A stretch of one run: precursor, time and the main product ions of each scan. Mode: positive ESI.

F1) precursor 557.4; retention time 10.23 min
strong (>30%): 557.4
medium (5-30%): 146.1 218.1 221.0 227.0 246.1 329.0 352.8 357.2 362.9 438.8 450.0 497.1 508.9 554.3 554.9 555.4 555.9

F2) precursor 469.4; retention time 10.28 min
strong (>30%): 469.4
medium (5-30%): 466.5 467.5
weak (<5%): 201.0 216.3 251.1 305.1 326.1 330.8 427.3 428.3 465.1 466.3 466.4 466.8 467.2 467.3 469.5

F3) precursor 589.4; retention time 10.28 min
strong (>30%): 589.4
medium (5-30%): 226.9 587.4
weak (<5%): 115.0 143.1 156.1 188.1 215.1 313.8 338.2 363.6 366.3 388.9 441.5 463.3 530.4 554.4 558.5

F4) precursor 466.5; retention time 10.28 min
strong (>30%): 466.5
medium (5-30%): 112.0 122.1 156.2 190.1 262.4 385.3 410.9 427.3 428.8 432.3 446.3 447.4 449.4 461.5 464.3 466.3 466.8

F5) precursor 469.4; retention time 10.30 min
strong (>30%): 469.4
medium (5-30%): 466.5 467.5
weak (<5%): 200.0 201.0 242.3 304.9 336.9 412.4 447.7 459.9 466.3 466.8 467.3 467.3 467.8 469.2 469.5

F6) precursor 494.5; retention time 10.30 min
strong (>30%): 494.6
weak (<5%): 103.0 159.0 227.0 242.3 243.3 270.3 277.8 295.0 309.8 316.6 362.9 377.6 381.3 473.2 492.6 494.5 494.6

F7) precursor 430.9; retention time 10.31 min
strong (>30%): 227.0
medium (5-30%): 86.5 133.0 149.0 159.0 195.5 228.0 342.8 362.9 428.3 428.3 429.2 429.3

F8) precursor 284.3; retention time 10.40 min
strong (>30%): 284.3
weak (<5%): 69.6 70.1 104.0 115.7 117.0 131.5 135.1 178.4 184.2 210.2 214.7 226.9 239.4 250.3 263.8 265.2 267.5

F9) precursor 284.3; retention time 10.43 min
strong (>30%): 284.3
medium (5-30%): 159.0
weak (<5%): 78.7 98.1 205.0 217.1 227.0 230.9 236.7 242.9 243.7 243.9 261.9 265.2 265.2 282.2 282.3 284.4

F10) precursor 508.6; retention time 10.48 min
strong (>30%): 508.6
medium (5-30%): 227.0 306.9 371.2 439.2 506.4 508.4
weak (<5%): 118.6 238.9 256.3 264.9 301.2 376.8 441.2 441.3 458.6 469.0 469.0

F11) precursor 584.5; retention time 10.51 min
strong (>30%): 441.3 582.4 582.9
medium (5-30%): 129.5 159.0 186.1 215.1 226.9 242.9 274.2 293.0 294.2 315.7 363.2 430.9 463.3 526.3 553.4

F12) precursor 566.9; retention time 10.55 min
strong (>30%): 227.0 362.9 430.9
medium (5-30%): 114.6 159.0 216.1 257.1 294.9 431.9 432.9 441.3 498.9 533.8 563.4 564.0 564.6 564.8 566.6

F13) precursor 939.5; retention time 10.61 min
strong (>30%): 939.6
weak (<5%): 159.0 226.9 277.2 283.0 296.9 362.9 430.9 550.8 621.0 634.9 661.4 662.8 669.2 674.3 732.4 761.7 937.6

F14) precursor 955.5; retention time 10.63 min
strong (>30%): 955.6
weak (<5%): 53.1 130.0 159.0 227.0 242.9 362.9 367.0 398.9 430.9 436.9 444.3 463.1 562.0 569.6 634.9 688.9 955.3

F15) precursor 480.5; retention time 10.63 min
strong (>30%): 480.5
medium (5-30%): 61.5 197.1 236.9 307.2 345.1 441.3 478.3
weak (<5%): 219.2 223.1 226.3 242.3 343.1 344.1 476.5 478.4 478.5 480.7

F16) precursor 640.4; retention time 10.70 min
strong (>30%): 640.4
medium (5-30%): 227.0 570.5 636.8 638.0 638.5
weak (<5%): 174.2 243.2 243.7 255.3 367.1 388.3 413.3 500.1 608.9 640.3 640.5 640.6

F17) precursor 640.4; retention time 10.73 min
strong (>30%): 640.4
medium (5-30%): 227.0 570.5 640.6
weak (<5%): 73.4 80.8 159.0 161.2 277.1 305.2 311.3 320.9 361.2 373.2 535.3 556.3 571.5 638.5

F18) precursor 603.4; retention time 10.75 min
strong (>30%): 603.5
medium (5-30%): 227.0 362.9 430.9 493.3 601.5
weak (<5%): 161.1 215.1 225.1 266.0 294.9 298.9 406.2 433.3 566.9 571.4 600.4 601.5

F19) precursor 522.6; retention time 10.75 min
strong (>30%): 520.6 522.6
medium (5-30%): 163.0 184.9 184.9 185.9 201.0 271.3 273.2 318.9 320.9 380.2 388.9 418.5 456.8 458.2 481.3 522.4

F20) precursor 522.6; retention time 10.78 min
strong (>30%): 522.6
medium (5-30%): 98.4 173.2 182.9 184.9 252.9 317.9 321.9 335.0 335.5 340.4 385.2 389.9 390.9 430.9 503.8 520.5 522.3

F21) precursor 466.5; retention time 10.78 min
strong (>30%): 466.5
medium (5-30%): 176.3 179.0 197.0 227.0 242.3 309.2 310.8 332.9 401.9 443.0 463.3 463.7 463.8 464.3 466.3 466.7 466.8

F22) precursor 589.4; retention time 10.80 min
strong (>30%): 589.4
medium (5-30%): 141.2 159.0 203.4 227.0 252.9 337.2 358.2 366.3 378.2 453.2 456.8 524.8 541.4 547.0 555.4 586.4 587.4

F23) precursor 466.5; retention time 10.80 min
strong (>30%): 466.5
medium (5-30%): 130.0 159.0 192.2 194.9 214.3 242.3 243.3 244.8 328.0 357.1 399.2 399.3 427.2 430.9 464.5 466.3 466.8

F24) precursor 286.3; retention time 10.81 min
strong (>30%): 286.3
medium (5-30%): 122.1 151.0 243.3 243.9 260.0 284.3 284.3 286.2

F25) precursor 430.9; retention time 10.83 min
strong (>30%): 227.0
medium (5-30%): 58.8 140.0 149.0 159.0 182.9 184.9 190.6 200.5 223.4 229.0 241.1 294.9 296.8 304.1 312.3 362.9 429.4

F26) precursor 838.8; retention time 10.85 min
strong (>30%): 159.0 227.0
medium (5-30%): 174.9 204.5 229.0 293.0 294.9 362.9 430.9 498.9 501.0 566.9 634.9 635.9 702.9 770.8 773.5 838.8

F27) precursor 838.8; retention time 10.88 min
strong (>30%): 227.0 430.9 498.9 566.9
medium (5-30%): 159.0 187.9 228.0 362.9 386.3 388.6 634.9 640.6 702.9 721.7 769.0 770.8 835.6 838.6

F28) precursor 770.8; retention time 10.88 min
strong (>30%): 227.0 430.9 498.9
medium (5-30%): 76.6 120.7 132.2 159.0 184.9 212.0 294.9 337.1 362.9 447.9 566.9 567.9 634.9 708.9 711.1

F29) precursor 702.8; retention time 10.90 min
strong (>30%): 159.0 227.0 362.9 430.9
medium (5-30%): 85.3 91.0 141.1 160.0 161.0 201.0 294.9 388.9 430.3 431.9 498.9 566.9 634.9 702.8

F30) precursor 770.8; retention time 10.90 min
strong (>30%): 227.0 362.9
medium (5-30%): 161.0 214.2 228.0 229.0 362.6 430.9 465.2 498.9 499.9 537.3 566.9 634.9 635.1 702.9 706.5 770.9

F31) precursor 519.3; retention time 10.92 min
strong (>30%): 519.4
medium (5-30%): 108.0 243.9 244.9 251.1 271.3 284.3 294.3 362.9 371.2 383.0 404.9 516.0 516.4 517.4 517.4 519.1 519.4

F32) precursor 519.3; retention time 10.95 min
strong (>30%): 519.4
medium (5-30%): 111.9 172.8 179.0 244.9 263.1 296.1 303.7 379.9 383.2 385.2 385.9 405.3 487.7 516.5 517.4 517.6 519.6

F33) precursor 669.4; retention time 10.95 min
strong (>30%): 669.5
medium (5-30%): 159.0 161.0 227.0 294.9 362.9 400.8 417.3 430.9 431.0 434.8 515.9 566.9 598.9 602.5 667.0 667.4 669.7

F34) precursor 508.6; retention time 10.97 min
strong (>30%): 508.6
medium (5-30%): 227.0 306.9 371.2 506.6
weak (<5%): 159.0 214.2 228.0 302.3 308.9 442.3 442.9 453.8 461.2 469.1 474.8 476.3 505.3

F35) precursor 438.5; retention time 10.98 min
strong (>30%): 438.5
medium (5-30%): 200.5 371.2 385.7 438.3
weak (<5%): 137.1 166.6 242.3 248.8 277.1 295.8 322.6 363.4 372.2 381.2 392.4 436.3 438.3

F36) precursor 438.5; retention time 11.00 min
strong (>30%): 438.5
medium (5-30%): 371.2 438.2
weak (<5%): 122.1 159.0 162.4 196.6 214.3 258.7 264.1 270.3 292.7 301.2 342.5 373.2 421.3 435.3 438.6

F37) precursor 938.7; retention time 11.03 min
strong (>30%): 227.0
medium (5-30%): 200.9 217.3 259.9 362.9 379.9 430.9 454.2 461.0 463.2 498.9 566.9 634.9 702.9 769.8 833.5 848.9 871.8

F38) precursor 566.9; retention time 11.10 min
strong (>30%): 227.0 362.9 430.9
medium (5-30%): 159.0 228.0 294.9 363.9 364.9 492.6 498.9 513.3 520.6 533.4 564.6 565.3 566.6 566.9 567.1

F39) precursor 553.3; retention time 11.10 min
strong (>30%): 497.3 498.3
medium (5-30%): 162.1 232.6 255.3 337.9 441.2 441.3 455.3 489.3 528.0 529.0 550.6 551.3 551.6 553.3 553.4 553.4

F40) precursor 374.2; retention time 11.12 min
strong (>30%): 374.2
medium (5-30%): 135.1 139.1 141.1 149.8 159.0 201.1 235.1 238.9 265.6 291.2 305.2 308.8 342.2 371.2 371.2 372.2 372.2

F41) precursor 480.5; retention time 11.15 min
strong (>30%): 480.5
medium (5-30%): 227.0
weak (<5%): 142.2 159.0 242.3 257.6 278.3 300.1 331.1 337.5 354.9 362.9 451.9 475.3 477.3 478.5 480.2 480.3

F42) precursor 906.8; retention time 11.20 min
strong (>30%): 227.0 430.9
medium (5-30%): 91.0 140.5 159.0 226.4 232.9 312.7 362.9 363.0 416.9 566.9 634.9 702.9 727.0 768.0 770.9 906.8

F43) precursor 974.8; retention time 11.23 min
strong (>30%): 227.0
medium (5-30%): 159.0 201.0 294.9 362.9 430.9 465.2 495.6 566.9 634.9 702.9 741.8 770.8 818.0 838.8 839.3 968.7 971.8

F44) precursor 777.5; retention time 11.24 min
strong (>30%): 777.5
medium (5-30%): 159.0 227.0 251.2 266.0 299.1 301.2 320.9 342.3 363.9 371.2 463.1 494.6 649.5 672.8 699.2 775.5 775.9

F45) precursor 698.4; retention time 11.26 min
strong (>30%): 227.0 698.5
medium (5-30%): 53.8 159.0 160.0 164.8 286.9 294.9 356.9 362.9 383.9 430.9 566.9 634.9 656.4 664.9 696.0 696.5

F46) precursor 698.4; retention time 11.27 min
strong (>30%): 227.0 430.9 498.9 566.9 698.5
medium (5-30%): 146.1 159.0 362.9 388.9 425.1 441.4 634.9 669.5 670.0 695.4 696.0 696.4 696.7

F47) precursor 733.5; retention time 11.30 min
strong (>30%): 227.0 430.9 733.5
medium (5-30%): 159.0 208.1 227.9 243.9 362.9 373.2 447.2 597.4 689.5 698.5 699.0 699.5 731.5 731.6 733.6

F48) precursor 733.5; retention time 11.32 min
strong (>30%): 733.5
medium (5-30%): 159.0 227.0 430.9 498.9 624.5 698.5
weak (<5%): 146.1 253.9 362.9 364.9 422.3 494.6 566.9 599.1 642.3 699.0 731.5

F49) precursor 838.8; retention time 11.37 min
strong (>30%): 227.0 566.9 702.9
medium (5-30%): 120.1 201.0 294.9 362.9 430.9 431.9 498.9 567.9 634.9 635.9 698.5 703.9 770.9 771.9 834.6

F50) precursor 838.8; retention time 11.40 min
strong (>30%): 227.0 362.9 430.9 566.9 702.9
medium (5-30%): 129.9 159.0 216.9 222.1 229.0 297.2 431.9 462.6 498.9 567.9 634.9 789.7 835.6

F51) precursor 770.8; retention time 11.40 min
strong (>30%): 227.0 430.9 498.9 566.9
medium (5-30%): 54.3 91.0 109.1 159.0 163.0 362.9 465.2 499.9 500.9 567.9 568.9 634.9 634.9 702.9

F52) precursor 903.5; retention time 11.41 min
strong (>30%): 159.0 227.0 362.9 430.9 702.9 770.8
medium (5-30%): 228.0 283.3 294.9 498.9 566.9 634.9 771.8 825.5 838.8 885.6 886.6 903.5

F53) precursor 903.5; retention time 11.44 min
strong (>30%): 227.0
medium (5-30%): 159.0 362.9 371.2 430.9 495.6 498.9 513.2 566.9 634.9 702.9 759.9 770.8 825.5 835.5 885.6 886.5 903.6

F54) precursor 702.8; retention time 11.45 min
strong (>30%): 227.0 362.9 430.9 699.0
medium (5-30%): 159.0 228.0 294.9 363.9 431.9 498.9 500.9 566.9 567.9 634.9 698.5 699.5 700.0 702.8

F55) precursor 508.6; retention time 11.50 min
strong (>30%): 508.6
medium (5-30%): 227.0 371.2 508.5
weak (<5%): 111.0 227.0 270.3 358.2 367.0 372.2 442.9 460.5 465.5 490.3 499.5 505.3 506.3 506.6

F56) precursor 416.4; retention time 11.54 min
strong (>30%): 416.4
medium (5-30%): 136.1 276.6 278.1 284.8 351.2 373.2 396.4 403.6 413.3 413.3 414.3 414.3 416.1 416.2

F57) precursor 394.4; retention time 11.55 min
strong (>30%): 394.4
medium (5-30%): 97.1 124.0 130.2 131.2 137.0 156.1 159.0 198.2 226.2 227.0 240.2 268.3 301.0 366.0 376.4 377.1 392.2

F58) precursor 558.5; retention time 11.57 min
strong (>30%): 558.6
medium (5-30%): 159.0 218.9 227.0 362.9 384.4 420.9 430.9 430.9 489.3 498.9 501.8 502.9 555.3 555.4 555.9 556.3 556.5

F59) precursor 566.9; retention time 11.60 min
strong (>30%): 227.0 362.9 430.9
medium (5-30%): 159.0 223.2 228.0 294.9 295.9 363.9 364.9 431.9 498.9 563.9 564.6 566.6
weak (<5%): 254.3 466.5 565.3

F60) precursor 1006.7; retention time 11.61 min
strong (>30%): 227.0
medium (5-30%): 216.9 256.3 362.9 388.1 430.9 566.9 634.9 700.3 702.9 706.5 740.6 746.0 770.9 838.8 870.8 907.8 1004.9

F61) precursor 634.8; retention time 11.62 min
strong (>30%): 159.0 227.0 362.9 430.9
medium (5-30%): 91.0 156.4 170.1 227.0 229.0 277.6 294.9 296.9 363.9 431.9 432.0 432.9 566.9 632.5

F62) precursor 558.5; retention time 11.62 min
strong (>30%): 558.6
medium (5-30%): 135.1 216.9 320.9 338.3 352.9 355.1 357.1 362.9 412.1 430.9 480.0 487.4 510.3 534.9 554.9 556.5 558.4

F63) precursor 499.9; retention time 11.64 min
strong (>30%): 227.0 496.6
medium (5-30%): 159.0 228.0 252.9 294.9 337.5 362.9 430.9 497.6
weak (<5%): 90.7 91.0 112.3 126.7 364.9 380.4 455.3 496.1

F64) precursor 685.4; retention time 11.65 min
strong (>30%): 685.4
medium (5-30%): 227.0
weak (<5%): 201.0 289.2 362.9 379.9 398.9 430.9 447.9 548.5 558.3 667.0 683.4 683.6 685.0 685.3 685.5 685.6

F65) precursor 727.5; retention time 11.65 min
strong (>30%): 685.4 686.4 727.5
medium (5-30%): 227.0 687.4 688.4 727.6
weak (<5%): 320.9 349.1 430.9 440.1 592.9 623.6 660.8 684.2 723.5 725.6 727.7

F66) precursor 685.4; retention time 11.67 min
strong (>30%): 685.4
weak (<5%): 227.0 430.9 685.3

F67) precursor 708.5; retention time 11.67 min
strong (>30%): 439.2 495.3 496.3 551.3 663.5 708.5
medium (5-30%): 138.8 164.1 227.0 304.0 363.2 430.9 440.2 552.3 607.4 664.5 665.5 705.5

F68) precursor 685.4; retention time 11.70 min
strong (>30%): 685.4
weak (<5%): 664.5 685.3 685.3

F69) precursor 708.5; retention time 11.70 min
strong (>30%): 439.2 495.3 496.3 551.3 663.5 664.5 708.5
medium (5-30%): 159.0 227.0 307.1 383.1 440.2 441.2 497.3 552.3 607.4 608.4 665.5

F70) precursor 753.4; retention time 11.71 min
strong (>30%): 685.4 686.4
medium (5-30%): 122.3 159.0 184.9 227.0 266.0 362.9 489.2 605.9 687.4 702.9 727.5 753.4
weak (<5%): 105.1 364.7 649.9 750.0

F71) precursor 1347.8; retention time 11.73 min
strong (>30%): 685.4 686.4
medium (5-30%): 227.0 566.9 687.4 688.4 1347.9
weak (<5%): 272.1 462.7 498.7 505.3 682.0 684.5 685.2 685.7 686.2 687.5 716.8

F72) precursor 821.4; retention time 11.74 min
strong (>30%): 685.4 686.4
medium (5-30%): 149.0 156.2 157.1 158.1 159.0 161.1 162.1 163.1 227.0 294.9 362.9 423.3 430.9 687.4 688.4 821.6

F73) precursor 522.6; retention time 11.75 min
strong (>30%): 522.6
weak (<5%): 203.1 245.7 253.9 270.3 271.3 320.9 388.1 388.9 458.0 466.3 474.3 486.7 489.8 502.6 520.6 522.5 522.7

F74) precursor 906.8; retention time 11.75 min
strong (>30%): 227.0 634.9 770.9
medium (5-30%): 66.7 75.7 76.3 159.0 201.0 242.2 294.9 362.9 388.9 430.9 566.9 636.9 685.4 702.9 838.8

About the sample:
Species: Cyanobacteria
MS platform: maXis
Preparation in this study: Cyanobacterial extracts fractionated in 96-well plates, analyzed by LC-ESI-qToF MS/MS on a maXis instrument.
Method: LC-ESI-qToF MS/MS, maXis
Study: Cyanobacteria
Repository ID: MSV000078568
